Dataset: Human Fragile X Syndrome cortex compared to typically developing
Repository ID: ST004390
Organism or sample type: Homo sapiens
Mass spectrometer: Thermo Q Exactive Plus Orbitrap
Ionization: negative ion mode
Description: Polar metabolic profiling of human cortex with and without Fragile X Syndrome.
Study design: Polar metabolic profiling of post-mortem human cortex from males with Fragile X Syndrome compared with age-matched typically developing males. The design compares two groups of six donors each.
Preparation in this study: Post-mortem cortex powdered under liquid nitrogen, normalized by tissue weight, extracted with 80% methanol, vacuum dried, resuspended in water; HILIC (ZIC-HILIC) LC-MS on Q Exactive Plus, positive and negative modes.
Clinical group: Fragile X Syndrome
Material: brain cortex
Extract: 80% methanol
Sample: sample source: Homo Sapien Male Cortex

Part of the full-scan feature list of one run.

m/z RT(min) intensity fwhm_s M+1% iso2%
278.057 7.36 1.2e5 12 - -
293.069 7.36 9.1e4 19 9 -
331.555 7.36 7.2e4 25 27 -
277.104 7.36 6.0e4 25 - -
157.011 7.36 4.2e4 14 - -
394.958 7.36 4.1e4 17 21 -
194.939 7.36 3.6e4 29 - -
155.107 7.36 3.3e4 26 - -
117.018 7.38 2.6e5 12 - -
115.075 7.38 2.3e5 53 - -
238.007 7.38 1.2e5 20 - -
90.970 7.38 9.0e4 98 - -
194.996 7.38 4.2e4 17 - -
379.101 7.38 3.5e4 28 - -
126.091 7.38 3.4e4 19 - -
403.062 7.38 3.1e4 13 - -
357.049 7.38 3.1e4 16 - -
334.992 7.41 1.4e5 19 16 -
315.094 7.41 7.4e4 16 - -
325.084 7.41 7.3e4 13 - -
198.954 7.41 5.7e4 114 - -
244.167 7.41 5.7e4 21 - -
313.023 7.41 3.8e4 9 - -
378.097 7.41 2.5e5 25 - -
128.034 7.43 2.8e5 7 - -
71.012 7.43 1.6e5 68 - -
135.033 7.43 1.5e5 20 - -
572.080 7.43 1.4e5 23 19 5
686.100 7.43 6.8e4 26 - -
666.123 7.43 5.2e4 26 - -
103.058 7.43 3.7e4 25 - -
325.040 7.43 3.2e4 13 - -
303.058 7.46 1.4e5 13 12 -
287.052 7.46 9.0e4 19 - -
389.066 7.46 3.4e4 6 - -
324.083 7.46 2.5e5 15 - -
360.011 7.46 3.5e4 19 - -
267.025 7.48 1.7e5 16 - -
283.030 7.48 1.3e5 19 - -
361.007 7.48 1.1e5 19 - -
201.087 7.48 7.9e4 30 - -
359.048 7.48 3.4e4 12 - -
328.053 7.48 3.0e4 6 - -
366.109 7.48 1.2e5 13 - -
491.094 7.48 4.1e4 9 15 -
152.995 7.50 2.7e5 17 - -
160.024 7.50 2.1e5 17 - -
346.056 7.50 7.5e4 22 20 -
433.092 7.50 3.5e4 10 - -
413.072 7.51 3.5e5 11 17 4
305.045 7.51 4.7e4 18 - -
289.007 7.51 3.5e4 17 - -
71.012 7.53 1.6e5 9 - -
158.045 7.53 1.2e5 17 - -
78.958 7.53 1.0e5 7 - -
189.002 7.53 8.7e4 20 - -
168.017 7.53 8.0e4 16 - -
435.054 7.53 4.8e4 11 - -
267.013 7.53 3.2e4 16 - -
354.093 7.53 3.1e4 18 - -
513.076 7.53 6.0e4 10 12 -
357.032 7.53 3.0e4 13 - -
211.001 7.55 2.6e5 15 - -
154.946 7.55 1.4e5 15 - -
352.093 7.55 6.0e4 22 - -
133.013 7.55 5.0e4 15 - -
361.058 7.55 4.3e4 10 - -
166.012 7.55 4.1e4 16 - -
142.013 7.55 4.0e4 19 - -
300.076 7.55 3.9e4 12 - -
199.001 7.55 3.7e4 19 - -
113.034 7.55 3.1e4 15 - -
333.069 7.55 3.0e4 13 - -
245.053 7.56 5.6e4 12 - -
379.069 7.56 3.7e4 16 - -
435.108 7.56 3.3e4 10 18 -
135.944 7.58 3.9e4 41 - -
141.993 7.58 3.5e4 12 - -
307.067 7.58 6.7e4 13 - -
396.119 7.58 3.6e4 15 - -
114.055 7.60 3.4e5 27 - -
368.125 7.60 2.3e5 12 - -
191.055 7.60 1.1e5 33 - -
107.035 7.60 1.0e5 6 - -
132.056 7.60 6.6e4 4 - -
163.024 7.60 6.6e4 13 - -
441.000 7.60 4.3e4 12 - -
166.974 7.60 4.3e4 13 - -
117.054 7.60 4.2e4 27 - -
144.001 7.60 3.5e4 9 - -
253.058 7.60 3.3e4 6 - -
175.024 7.60 3.3e4 22 - -
449.104 7.60 3.1e4 12 - -
397.116 7.61 1.4e5 13 17 -
253.093 7.61 3.5e4 26 - -
353.090 7.63 2.2e5 19 - -
320.092 7.63 1.7e5 19 - -
302.091 7.63 1.0e5 8 - -
363.074 7.63 9.4e4 12 14 -
243.046 7.63 7.1e4 10 - -
